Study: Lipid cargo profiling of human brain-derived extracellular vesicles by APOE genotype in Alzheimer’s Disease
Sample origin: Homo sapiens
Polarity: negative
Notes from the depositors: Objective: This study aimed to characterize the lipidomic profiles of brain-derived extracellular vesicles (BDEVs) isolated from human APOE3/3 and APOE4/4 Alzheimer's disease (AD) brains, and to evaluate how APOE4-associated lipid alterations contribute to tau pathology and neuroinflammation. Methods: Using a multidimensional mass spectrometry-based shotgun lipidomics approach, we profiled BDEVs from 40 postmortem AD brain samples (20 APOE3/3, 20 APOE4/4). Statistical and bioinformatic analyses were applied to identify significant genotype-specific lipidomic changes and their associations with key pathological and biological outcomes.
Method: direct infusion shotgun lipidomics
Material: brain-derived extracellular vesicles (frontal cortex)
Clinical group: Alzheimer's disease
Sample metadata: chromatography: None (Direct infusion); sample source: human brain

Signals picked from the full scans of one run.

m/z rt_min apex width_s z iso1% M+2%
933.655 1.33 2.6e5 4 - - -
848.639 1.33 2.6e5 5 - - -
834.623 1.33 2.3e5 3 1 48 -
908.642 1.33 2.1e5 4 - - -
846.641 1.33 2.1e5 7 - - -
806.547 1.33 1.8e5 3 - - -
865.655 1.33 1.6e5 4 1 40 -
850.666 1.33 1.6e5 2 1 80 -
809.517 1.33 1.5e5 4 - - -
788.545 1.39 9.4e6 3 1 48 11
885.551 1.39 6.4e6 3 1 57 16
834.530 1.39 3.4e6 3 1 78 -
888.624 1.39 2.6e6 3 1 52 30
786.530 1.39 2.0e6 3 - - -
906.635 1.39 1.5e6 3 1 56 12
904.620 1.39 1.0e6 3 1 52 -
747.519 1.39 8.8e5 3 1 35 23
902.640 1.39 8.3e5 3 1 63 -
810.529 1.39 8.1e5 3 1 51 -
701.513 1.39 7.9e5 3 1 47 12
857.519 1.39 7.8e5 3 - - -
916.656 1.39 7.8e5 3 1 61 -
862.655 1.39 7.8e5 3 - - -
760.514 1.39 7.4e5 3 1 40 -
839.564 1.39 6.8e5 3 1 27 14
860.639 1.39 6.2e5 3 - - -
816.577 1.39 6.1e5 3 1 52 -
814.562 1.39 5.9e5 3 1 55 -
892.619 1.39 5.8e5 3 1 58 -
863.566 1.39 5.4e5 3 1 51 -
883.535 1.39 4.5e5 3 1 52 -
773.535 1.39 4.2e5 3 1 46 -
861.550 1.39 4.1e5 3 1 49 -
932.651 1.39 3.7e5 3 - - -
725.494 1.39 3.6e5 3 2 78 -
920.651 1.39 3.6e5 3 1 73 -
808.550 1.39 3.5e5 3 - - -
824.546 1.39 3.5e5 3 - - -
931.520 1.39 3.0e5 3 1 63 -
918.635 1.39 2.9e5 3 - - -
878.604 1.39 2.7e5 3 1 54 -
699.497 1.39 2.7e5 3 1 36 -
673.482 1.39 2.7e5 3 - - -
763.553 1.39 2.6e5 3 - - -
747.498 1.39 2.6e5 3 1 40 -
784.551 1.39 2.5e5 3 - - -
886.608 1.39 2.4e5 3 1 61 -
876.625 1.39 2.4e5 3 1 56 -
742.540 1.39 2.3e5 3 - - -
724.989 1.39 2.3e5 3 - - -
802.561 1.39 2.2e5 3 1 66 -
693.471 1.39 2.2e5 3 - - -
858.660 1.39 2.1e5 3 1 43 -
933.537 1.39 2.1e5 3 1 64 -
848.544 1.39 2.1e5 3 - - -
800.545 1.39 2.0e5 3 1 52 -
783.467 1.39 1.9e5 3 - - -
846.550 1.39 1.9e5 3 - - -
842.593 1.39 1.9e5 3 - - -
802.521 1.39 1.9e5 3 - - -
581.295 1.39 1.8e5 3 - - -
767.543 1.39 1.8e5 3 - - -
818.550 1.39 1.7e5 2 - - -
705.436 1.39 1.7e5 3 - - -
833.519 1.39 1.7e5 3 - - -
738.503 1.39 1.7e5 3 1 64 -
640.347 1.39 1.7e5 3 - - -
771.518 1.39 1.7e5 3 1 45 -
846.640 1.39 1.7e5 3 - - -
874.655 1.39 1.6e5 2 1 73 -
809.517 1.39 1.6e5 3 - - -
686.604 1.39 1.6e5 3 - - -
722.514 1.39 1.6e5 3 - - -
872.676 1.39 1.5e5 3 - - -
762.566 1.39 1.5e5 3 1 47 -
866.593 1.39 1.5e5 3 - - -
796.561 1.46 2.4e5 4 - - -
725.494 1.47 3.7e5 2 - - -
724.487 1.47 2.8e5 2 - - -
712.989 1.47 2.1e5 4 - - -
774.530 1.47 2.0e5 2 - - -
842.592 1.47 1.9e5 5 - - -
901.546 1.47 1.6e5 3 - - -
852.576 1.47 1.5e5 5 - - -
641.354 1.47 1.5e5 6 - - -
840.575 1.47 1.4e5 4 - - -
840.569 1.56 1.5e5 4 - - -
852.576 1.62 1.6e5 5 - - -
788.545 1.63 9.7e6 4 1 47 11
885.551 1.63 6.7e6 4 1 53 17
834.530 1.63 3.2e6 4 1 84 -
888.624 1.63 2.7e6 4 1 55 -
786.530 1.63 1.9e6 4 1 47 -
906.635 1.63 1.5e6 4 1 53 12
769.536 1.63 1.3e6 4 - - -
838.561 1.63 1.3e6 4 1 54 11
904.620 1.63 1.1e6 4 1 50 -
747.519 1.63 1.0e6 4 1 35 -
902.640 1.63 8.7e5 4 1 54 -
701.513 1.63 8.6e5 4 1 41 -
